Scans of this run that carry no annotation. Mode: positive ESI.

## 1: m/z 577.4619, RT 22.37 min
[110.098,9];
[151.147,7];
[159.004,4];
[171.133,5];
[227.059,4];
[229.078,4];
[251.197,5];
[288.920,10];
[297.132,13];
[306.892,8];
[316.193,9];
[322.316,5];
[324.148,7];
[327.251,7];
[357.139,8];
[375.815,3];
[405.218,5];
[411.340,4];
[412.286,8];
[423.273,9];
[434.325,4];
[443.433,4];
[443.850,8];
[512.318,5];
[577.464,100]

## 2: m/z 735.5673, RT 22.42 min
[74.098,72];
[184.072,100];
[185.074,21];
[264.203,15];
[265.954,10];
[282.883,11];
[285.239,11];
[305.153,16];
[323.142,15];
[353.110,10];
[377.281,20];
[378.266,24];
[392.282,29];
[397.250,14];
[414.864,15];
[466.886,13];
[468.061,40];
[477.354,12];
[478.351,23];
[483.269,22];
[504.337,11];
[508.252,12];
[536.322,12];
[538.370,41];
[562.407,10];
[577.342,13];
[594.756,11];
[595.977,18];
[601.251,18];
[677.461,32];
[678.452,41];
[704.488,10]

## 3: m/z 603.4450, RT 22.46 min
[101.096,5];
[157.118,2];
[175.133,2];
[183.099,3];
[186.126,6];
[220.182,3];
[246.941,2];
[279.158,4];
[304.975,6];
[332.913,3];
[349.255,4];
[357.221,9];
[377.263,3];
[392.815,2];
[415.763,2];
[420.060,3];
[437.331,3];
[444.321,3];
[499.439,4];
[511.982,6];
[515.337,2];
[544.234,5];
[559.465,3];
[570.382,2];
[592.568,6];
[596.894,4];
[603.447,100]

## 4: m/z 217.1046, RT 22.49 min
[60.043,96];
[60.088,3];
[91.051,62];
[97.016,16];
[118.921,9];
[126.126,31];
[128.063,42];
[128.102,3];
[164.120,35];
[164.150,5];
[217.105,100]

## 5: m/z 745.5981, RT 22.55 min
[126.827,2];
[128.141,8];
[139.035,5];
[160.814,1];
[162.118,5];
[235.157,4];
[374.874,2];
[404.903,3];
[406.834,5];
[419.101,1];
[425.170,3];
[455.802,3];
[455.900,2];
[460.264,3];
[480.683,2];
[517.596,2];
[598.991,2];
[603.084,3];
[603.528,4];
[609.742,5];
[625.610,3];
[648.516,2];
[687.318,3];
[737.861,1];
[741.840,2];
[745.597,100]

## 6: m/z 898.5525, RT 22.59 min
[86.097,7];
[214.074,3];
[227.952,3];
[639.810,3];
[647.499,10];
[648.491,3];
[655.482,2];
[759.559,2];
[782.168,2];
[782.560,4];
[816.492,2];
[830.566,100];
[831.569,57];
[832.569,24];
[833.579,6];
[898.549,40]

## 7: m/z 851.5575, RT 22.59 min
[86.096,6];
[91.053,3];
[131.086,5];
[146.979,5];
[154.056,3];
[311.295,3];
[352.145,3];
[414.178,3];
[416.357,2];
[503.321,4];
[504.344,3];
[517.343,3];
[534.347,5];
[560.860,6];
[571.775,3];
[599.498,3];
[600.498,3];
[664.848,3];
[718.753,3];
[724.497,5];
[725.492,3];
[737.718,3];
[750.240,3];
[780.551,4];
[782.567,3];
[783.569,100];
[783.951,5];
[784.162,3];
[784.220,3];
[784.434,3];
[784.569,47];
[785.582,7];
[793.474,3];
[795.476,3];
[822.495,3];
[827.447,3]

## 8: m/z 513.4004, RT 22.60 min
[69.068,43];
[90.976,63];
[129.984,28];
[133.086,100];
[180.113,23];
[212.903,34];
[220.931,60];
[221.222,29];
[224.955,45];
[226.948,24];
[233.151,31];
[251.176,60];
[265.984,36];
[297.215,23];
[301.792,33];
[313.212,61];
[335.992,45];
[366.968,85];
[401.173,28];
[401.848,27];
[407.326,27];
[451.748,34];
[455.328,16];
[456.354,30];
[469.138,25];
[481.296,75];
[483.371,18];
[491.266,91];
[495.385,13];
[496.384,33]

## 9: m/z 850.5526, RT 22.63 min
[146.980,4];
[599.496,5];
[723.492,6];
[782.565,100];
[783.568,40];
[784.577,15];
[785.578,3];
[850.553,24]

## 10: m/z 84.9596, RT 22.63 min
[61.925,41];
[72.962,10];
[81.960,80];
[82.008,3];
[84.961,100]

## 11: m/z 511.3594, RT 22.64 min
[71.084,71];
[167.065,44];
[207.134,35];
[217.761,37];
[222.122,30];
[230.195,38];
[265.132,61];
[277.178,25];
[291.157,60];
[291.871,20];
[306.895,20];
[314.906,25];
[315.223,35];
[326.823,60];
[337.122,94];
[337.225,49];
[339.198,27];
[362.673,23];
[365.800,63];
[377.018,20];
[397.874,23];
[417.953,28];
[427.723,56];
[441.241,34];
[443.305,57];
[444.312,26];
[448.783,48];
[465.228,48];
[465.277,24];
[478.323,29];
[481.356,100];
[482.362,21];
[496.377,49]

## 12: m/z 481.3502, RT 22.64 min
[67.014,7];
[71.084,9];
[83.083,6];
[89.057,7];
[209.116,10];
[213.165,5];
[215.140,4];
[217.119,4];
[233.021,3];
[249.916,5];
[267.154,7];
[271.021,3];
[279.029,4];
[298.869,12];
[305.209,4];
[331.817,6];
[339.992,3];
[342.796,7];
[344.866,8];
[346.872,3];
[365.282,4];
[369.870,7];
[377.781,3];
[415.145,4];
[415.279,3];
[418.506,5];
[419.216,4];
[421.215,3];
[423.318,6];
[425.251,3];
[430.337,3];
[435.242,6];
[441.300,7];
[442.801,4];
[464.116,4];
[481.349,100]

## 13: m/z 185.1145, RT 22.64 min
[74.100,27];
[84.944,11];
[86.941,21];
[86.964,2];
[98.962,100];
[99.012,3];
[99.968,85];
[100.011,4];
[100.957,78];
[100.984,5];
[101.008,2];
[101.964,43];
[102.963,3];
[105.950,12];
[128.142,10];
[130.156,11];
[130.898,3];
[157.087,4]

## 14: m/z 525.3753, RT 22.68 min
[81.030,3];
[96.092,14];
[96.108,3];
[117.088,7];
[139.072,5];
[149.135,7];
[199.093,8];
[214.915,19];
[259.278,6];
[273.179,5];
[275.075,7];
[275.103,5];
[284.131,6];
[307.111,7];
[307.237,11];
[315.290,5];
[327.200,5];
[330.796,6];
[353.225,4];
[363.789,17];
[373.853,6];
[383.285,3];
[392.881,9];
[396.315,5];
[398.127,5];
[399.179,6];
[411.265,8];
[428.359,7];
[450.360,3];
[451.372,6];
[467.200,7];
[495.345,4];
[497.354,4];
[511.470,3];
[523.342,6];
[525.378,100]

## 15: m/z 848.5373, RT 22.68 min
[239.112,2];
[250.119,2];
[551.499,2];
[577.518,2];
[599.498,2];
[721.473,3];
[723.483,4];
[755.406,2];
[780.549,25];
[781.555,16];
[782.565,100];
[783.568,35];
[848.542,8]

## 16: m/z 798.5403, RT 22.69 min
[60.080,7];
[83.010,4];
[86.098,11];
[243.209,6];
[280.763,4];
[309.124,7];
[487.219,2];
[487.802,2];
[499.193,2];
[513.270,3];
[528.849,7];
[532.777,4];
[545.456,3];
[553.386,4];
[561.160,5];
[594.427,2];
[617.479,3];
[630.412,8];
[664.080,3];
[722.787,3];
[730.481,7];
[730.737,3];
[733.675,9];
[739.459,20];
[741.474,2];
[742.051,3];
[742.492,10];
[755.598,2];
[759.975,2];
[768.180,5];
[774.673,13];
[780.544,3];
[798.538,100]

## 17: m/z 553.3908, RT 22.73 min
[71.085,11];
[80.948,7];
[131.082,23];
[137.131,13];
[181.081,26];
[199.089,18];
[237.145,10];
[239.160,7];
[244.872,7];
[263.199,8];
[278.893,19];
[279.163,15];
[280.888,12];
[294.976,11];
[305.815,5];
[313.179,54];
[314.160,7];
[314.919,5];
[315.182,9];
[315.228,9];
[315.288,16];
[316.187,7];
[339.110,11];
[350.887,17];
[369.241,5];
[372.821,5];
[375.253,9];
[389.456,8];
[418.802,6];
[418.873,5];
[451.210,6];
[452.336,11];
[485.105,6];
[489.167,20];
[527.233,7];
[553.388,100]

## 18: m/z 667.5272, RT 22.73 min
[171.116,7];
[177.908,3];
[179.115,3];
[181.053,6];
[220.928,18];
[224.093,6];
[277.174,14];
[279.187,6];
[287.200,2];
[288.918,10];
[313.167,3];
[327.923,6];
[344.856,7];
[423.270,5];
[463.838,6];
[480.382,9];
[495.361,3];
[507.091,5];
[521.376,2];
[541.757,11];
[552.926,3];
[555.677,11];
[595.108,3];
[595.419,8];
[599.280,10];
[622.497,5];
[622.714,6];
[626.087,8];
[635.421,5];
[637.751,8];
[640.423,3];
[652.413,9];
[661.183,6];
[667.528,100]

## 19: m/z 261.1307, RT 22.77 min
[84.960,3];
[113.094,1];
[157.896,3];
[157.921,1];
[159.117,1];
[165.025,1];
[199.147,1];
[225.079,1];
[261.130,100]

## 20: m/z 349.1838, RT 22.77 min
[83.053,2];
[90.976,4];
[107.047,2];
[198.067,1];
[221.073,11];
[221.130,1];
[242.821,7];
[257.112,12];
[257.171,1];
[274.850,1];
[281.305,1];
[310.169,3];
[310.212,9];
[310.287,1];
[349.182,100]

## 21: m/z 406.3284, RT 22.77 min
[67.055,96];
[67.088,4];
[77.066,11];
[86.094,97];
[90.977,78];
[108.950,14];
[142.936,51];
[150.086,17];
[171.989,58];
[172.016,8];
[190.238,11];
[192.960,38];
[224.848,10];
[250.176,29];
[254.905,26];
[295.191,18];
[331.273,20];
[333.152,43];
[360.325,66];
[361.324,54];
[362.275,38];
[363.693,4];
[366.794,100];
[366.846,9];
[366.891,4];
[375.249,62];
[377.828,3]

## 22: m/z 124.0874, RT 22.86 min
[67.934,5];
[79.054,20];
[82.067,10];
[83.068,4];
[84.959,100];
[84.998,3];
[85.051,6];
[85.867,5];
[124.084,13]

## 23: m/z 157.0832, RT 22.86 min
[72.987,100];
[74.929,42];
[74.960,3];
[77.926,14];
[84.958,15];
[88.013,26];
[113.962,5];
[116.977,32]

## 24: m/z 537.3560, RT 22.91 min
[64.977,34];
[64.995,6];
[68.994,50];
[80.948,100];
[80.974,10];
[80.987,4];
[90.978,4];
[133.147,9];
[211.755,6];
[307.224,22];
[307.840,7];
[329.836,21];
[338.248,24];
[338.308,4];
[339.189,10];
[350.741,14];
[351.778,34];
[351.810,4];
[354.740,25];
[364.840,20];
[385.175,23];
[406.046,34];
[428.974,6];
[442.832,24];
[450.158,51];
[450.229,3];
[455.298,9];
[466.316,20];
[476.412,8];
[491.307,28];
[493.327,18];
[501.070,18];
[504.743,13];
[522.293,11]

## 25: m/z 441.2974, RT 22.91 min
[61.073,22];
[62.081,6];
[90.974,100];
[227.970,11];
[228.140,13];
[255.166,48];
[255.199,4];
[259.242,55];
[259.305,4];
[272.954,61];
[302.890,52];
[311.809,5];
[315.085,26];
[316.787,25];
[320.835,62];
[320.905,3];
[323.222,79];
[323.296,6];
[350.871,12];
[395.746,14];
[409.731,29];
[423.493,6];
[441.298,88]

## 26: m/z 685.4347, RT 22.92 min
[95.114,5];
[107.967,66];
[108.010,4];
[220.119,26];
[348.289,3];
[376.659,10];
[378.227,6];
[391.061,10];
[392.872,38];
[392.913,6];
[400.426,13];
[423.840,52];
[423.897,5];
[471.413,9];
[486.743,27];
[492.778,14];
[519.626,32];
[539.678,6];
[539.874,16];
[545.018,53];
[554.749,13];
[571.726,41];
[577.506,9];
[578.427,5];
[578.456,26];
[578.515,4];
[583.527,9];
[618.041,38];
[625.591,5];
[650.870,9];
[652.670,9];
[664.050,65];
[664.142,3];
[664.184,4];
[682.973,3];
[685.429,100]

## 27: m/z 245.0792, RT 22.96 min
[75.901,3];
[84.960,70];
[84.987,5];
[90.980,5];
[130.886,100];
[130.932,5];
[146.116,35];
[159.031,72];
[159.082,4];
[176.945,65];
[176.994,4];
[221.104,28]

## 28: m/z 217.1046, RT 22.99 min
[82.945,29];
[84.959,10];
[96.080,34];
[96.118,4];
[96.901,10];
[96.960,40];
[97.968,37];
[112.991,21];
[129.163,8];
[130.115,2];
[140.105,28];
[146.935,32];
[146.957,8];
[172.860,70];
[172.916,5];
[172.927,22];
[178.959,48];
[179.026,2];
[189.102,100];
[189.179,8];
[217.102,56]

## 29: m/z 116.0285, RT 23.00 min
[60.080,66];
[61.027,10];
[62.981,9];
[72.987,100];
[73.022,6];
[88.012,72];
[102.923,49]

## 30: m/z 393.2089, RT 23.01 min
[80.946,6];
[142.008,29];
[142.030,6];
[167.816,4];
[220.936,40];
[308.858,19];
[313.716,6];
[318.959,15];
[318.994,2];
[333.122,2];
[333.217,5];
[334.231,30];
[347.170,16];
[393.207,100]

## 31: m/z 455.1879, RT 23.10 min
[82.945,20];
[90.979,10];
[98.918,24];
[152.877,1];
[219.075,26];
[219.119,2];
[219.145,1];
[241.955,22];
[319.901,7];
[367.218,22];
[374.710,2];
[391.773,20];
[401.168,11];
[422.829,12];
[422.856,4];
[455.187,100]

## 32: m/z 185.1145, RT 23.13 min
[61.939,6];
[83.930,13];
[84.958,17];
[85.943,8];
[86.954,10];
[87.945,10];
[96.961,100];
[97.017,2];
[97.991,19];
[98.962,40];
[99.969,29];
[100.027,3];
[100.934,4];
[100.966,9];
[101.963,9];
[114.081,3];
[114.970,7];
[137.983,10]

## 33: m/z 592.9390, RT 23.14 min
[84.960,34];
[136.060,100];
[136.092,8];
[152.057,55];
[152.104,4];
[164.055,54];
[232.076,54];
[232.120,6];
[312.833,18];
[378.831,46];
[408.704,6];
[408.849,8];
[408.929,8];
[412.751,19];
[429.264,38];
[444.927,48];
[445.929,15];
[448.788,21];
[453.119,66];
[453.205,5];
[456.696,26];
[456.764,38];
[457.049,93];
[457.134,9];
[457.169,6];
[475.213,10];
[475.880,19];
[480.258,10];
[480.742,44];
[512.693,43];
[512.759,5];
[535.149,5];
[544.922,15];
[560.917,64];
[561.755,9];
[562.193,27]

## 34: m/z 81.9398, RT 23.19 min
[60.648,48];
[60.656,44];
[71.078,57];
[81.937,100]

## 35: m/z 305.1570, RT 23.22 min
[96.021,100];
[96.048,10];
[96.076,6];
[114.040,12];
[132.934,66];
[132.999,3];
[136.059,51];
[136.113,4];
[149.120,16];
[157.875,26];
[171.153,12];
[187.883,59];
[187.923,6];
[187.937,5];
[196.178,12];
[201.866,31];
[203.862,12];
[209.831,7];
[233.830,37];
[247.302,2];
[248.831,17];
[248.927,10];
[305.156,94]

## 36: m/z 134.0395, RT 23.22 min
[60.986,34];
[62.981,17];
[63.000,5];
[64.927,43];
[75.002,100];
[75.036,5];
[76.995,5];
[77.037,10];
[88.013,19];
[93.012,8];
[102.011,7];
[106.066,14];
[119.033,6]

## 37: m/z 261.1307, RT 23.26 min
[84.099,14];
[84.960,34];
[97.968,19];
[131.879,32];
[131.911,4];
[131.954,3];
[135.909,5];
[136.068,21];
[148.060,37];
[155.877,7];
[156.890,24];
[157.872,23];
[173.213,11];
[200.820,19];
[209.938,40];
[209.992,3];
[215.130,3];
[215.870,12];
[215.897,7];
[228.887,5];
[230.889,23];
[235.770,21];
[261.130,100]

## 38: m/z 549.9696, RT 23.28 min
[85.029,4];
[136.064,100];
[136.112,4];
[137.001,4];
[152.055,21];
[177.818,3];
[179.055,30];
[248.075,15];
[354.023,13];
[378.896,43];
[384.294,5];
[389.749,5];
[401.282,3];
[437.736,8];
[450.770,16];
[452.763,18];
[458.735,18];
[458.786,4];
[461.679,14];
[472.272,43];
[472.363,3];
[493.754,3];
[497.960,6];
[514.707,9];
[531.961,3]

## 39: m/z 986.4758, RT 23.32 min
[114.155,19];
[213.131,8];
[248.074,44];
[295.823,14];
[317.963,7];
[415.115,7];
[454.520,19];
[594.569,37];
[706.882,32];
[730.079,19];
[828.554,26];
[837.461,6];
[914.472,5];
[919.508,10];
[920.438,43];
[920.541,57];
[929.681,18];
[934.828,9];
[941.748,100];
[948.396,44];
[948.435,38];
[970.464,50];
[971.438,29];
[982.054,59]

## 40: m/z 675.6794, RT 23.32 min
[64.051,9];
[97.026,47];
[97.053,3];
[115.083,24];
[115.097,11];
[136.062,31];
[184.070,7];
[260.230,2];
[303.236,23];
[318.182,4];
[396.681,7];
[474.773,4];
[559.681,29];
[560.808,17];
[566.792,100];
[569.666,6];
[574.434,13];
[580.811,8];
[583.635,27];
[586.518,10];
[611.700,11];
[668.145,14]

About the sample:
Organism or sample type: Homo sapiens
Acquired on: 6540 Q-TOF LC/MS
Study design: Human MAIT cells from healthy donors were stimulated for 16 h with cytokines (IL-12/IL-18), anti-CD3/CD28 antibodies or both, and compared with unstimulated cells. The study asks how TCR-dependent and TCR-independent stimulation change the intracellular metabolome.
Run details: time: 16 h; material: MAIT cells (CD161+ TCR Va7.2+), intracellular extract; treatment: anti-CD3/CD28 antibodies
Title: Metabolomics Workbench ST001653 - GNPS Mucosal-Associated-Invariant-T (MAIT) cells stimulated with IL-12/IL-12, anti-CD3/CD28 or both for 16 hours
